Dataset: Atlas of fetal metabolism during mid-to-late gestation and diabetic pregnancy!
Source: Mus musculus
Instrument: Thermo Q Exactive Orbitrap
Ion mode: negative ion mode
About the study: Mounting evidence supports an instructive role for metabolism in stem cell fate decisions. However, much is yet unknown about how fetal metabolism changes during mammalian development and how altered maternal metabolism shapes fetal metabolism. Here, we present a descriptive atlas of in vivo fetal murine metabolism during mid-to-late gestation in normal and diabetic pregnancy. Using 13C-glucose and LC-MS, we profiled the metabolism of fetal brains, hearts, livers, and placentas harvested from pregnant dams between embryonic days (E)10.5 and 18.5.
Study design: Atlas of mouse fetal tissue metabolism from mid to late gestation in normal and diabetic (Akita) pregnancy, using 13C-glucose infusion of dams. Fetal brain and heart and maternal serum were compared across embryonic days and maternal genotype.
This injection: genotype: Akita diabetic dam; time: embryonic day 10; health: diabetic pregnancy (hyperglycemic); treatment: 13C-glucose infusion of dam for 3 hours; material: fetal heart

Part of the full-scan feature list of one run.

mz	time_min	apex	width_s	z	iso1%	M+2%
358.7988	16.32	1.8e5	21	-	-	-
398.7910	16.32	1.5e5	21	-	-	-
238.8971	16.32	1.5e5	21	-	-	-
404.8251	16.32	1.4e5	24	-	-	-
548.7454	16.32	1.3e5	38	-	-	-
570.7268	16.32	1.3e5	38	-	-	-
278.8513	16.32	1.2e5	17	-	-	-
426.8071	16.32	1.1e5	21	-	-	-
440.8019	16.32	1.0e5	38	1	48	-
450.7868	16.32	9.4e4	45	-	-	-
420.7993	16.32	9.3e4	17	-	-	-
322.8407	16.32	9.2e4	17	-	-	-
504.7552	16.32	9.1e4	45	-	-	-
138.9575	16.32	8.4e4	31	-	-	-
676.6908	16.32	8.3e4	34	-	-	-
384.8152	16.32	8.3e4	21	-	-	-
141.9723	16.32	7.7e4	24	-	-	-
254.8711	16.32	7.6e4	17	-	-	-
586.7006	16.32	7.6e4	24	-	-	-
218.9131	16.32	7.4e4	21	-	-	-
203.9074	16.32	7.3e4	17	-	-	-
97.9825	16.32	6.8e4	31	-	-	-
798.6289	16.32	6.6e4	27	-	-	-
564.7190	16.32	6.5e4	13	-	-	-
138.8968	16.32	5.8e4	24	-	-	-
262.9032	16.32	5.7e4	17	-	-	-
379.8330	16.32	5.2e4	27	-	-	-
360.8356	16.32	5.0e4	17	-	-	-
360.7969	16.32	4.9e4	21	-	-	-
610.7192	16.32	4.9e4	38	-	-	-
382.8430	16.32	4.9e4	17	-	-	-
920.5665	16.32	4.8e4	17	-	-	-
692.6650	16.32	4.6e4	34	-	-	-
159.0053	16.32	4.6e4	27	-	-	-
285.8535	16.32	4.4e4	17	-	-	-
632.7270	16.32	4.2e4	45	-	-	-
654.7094	16.32	4.0e4	41	-	-	-
242.8945	16.32	3.9e4	13	-	-	-
572.7247	16.32	3.8e4	38	-	-	-
177.9304	16.32	3.7e4	21	-	-	-
670.6822	16.32	3.7e4	17	-	-	-
100.9633	16.32	3.7e4	24	-	-	-
648.7009	16.32	3.5e4	38	-	-	-
284.8853	16.32	3.5e4	21	-	-	-
504.7813	16.32	3.4e4	21	-	-	-
623.7085	16.32	3.2e4	21	-	-	-
510.7885	16.32	2.3e4	17	-	-	-
816.6009	16.32	2.1e4	34	-	-	-
74.9665	16.38	2.9e5	28	-	-	-
116.9715	16.38	1.7e5	24	-	-	-
172.9249	16.38	1.6e5	21	-	-	-
116.9245	16.38	1.4e5	13	-	-	-
298.8610	16.38	1.4e5	21	-	-	-
336.8168	16.38	1.2e5	17	-	-	-
116.9540	16.38	1.1e5	24	-	-	-
116.9626	16.38	1.1e5	24	-	-	-
442.7812	16.38	7.2e4	17	-	-	-
466.7607	16.38	6.5e4	45	-	-	-
115.9742	16.38	6.4e4	24	-	-	-
292.8272	16.38	5.2e4	13	-	-	-
160.9699	16.38	4.9e4	34	-	-	-
72.9518	16.38	4.8e4	10	-	-	-
814.6034	16.38	4.8e4	21	-	-	-
400.7890	16.38	4.6e4	24	-	-	-
490.7788	16.38	4.5e4	45	-	-	-
160.8939	16.38	4.2e4	17	-	-	-
116.9638	16.38	3.7e4	27	-	-	-
194.9482	16.38	3.6e4	24	-	-	-
520.7285	16.38	3.4e4	17	-	-	-
300.8591	16.38	3.1e4	13	-	-	-
506.7524	16.38	2.9e4	38	-	-	-
97.9636	16.38	2.9e4	27	-	-	-
116.9659	16.38	2.5e4	31	-	-	-
184.8935	16.38	2.4e4	38	-	-	-
116.9446	16.44	1.1e5	31	-	-	-
85.0105	16.44	7.7e4	31	-	-	-
116.9618	16.44	6.6e4	34	-	-	-
150.9823	16.44	5.8e4	27	-	-	-
116.9754	16.44	5.2e4	31	-	-	-
72.9614	16.44	4.6e4	31	-	-	-
160.9253	16.44	4.4e4	24	-	-	-
81.0131	16.44	4.2e4	21	-	-	-
501.7708	16.44	3.9e4	38	1	51	-
230.9295	16.44	3.8e4	24	-	-	-
456.7762	16.44	3.7e4	17	-	-	-
776.6468	16.44	3.6e4	24	-	-	-
227.9304	16.44	3.4e4	38	-	-	-
121.9656	16.44	3.2e4	17	-	-	-
716.6817	16.44	3.0e4	24	-	-	-
124.9645	16.44	2.9e4	21	-	-	-
190.9752	16.44	2.8e4	34	-	-	-
105.9916	16.44	2.7e4	21	-	-	-
830.5763	16.44	2.3e4	38	-	-	-
138.9616	16.44	2.2e4	17	-	-	-
125.0030	16.49	3.0e5	27	-	-	-
212.9572	16.49	2.1e5	41	-	-	-
131.0112	16.49	5.5e4	24	-	-	-
182.9960	16.49	4.8e4	41	-	-	-
196.9833	16.49	3.1e4	49	-	-	-
168.9930	16.49	3.0e4	24	-	-	-
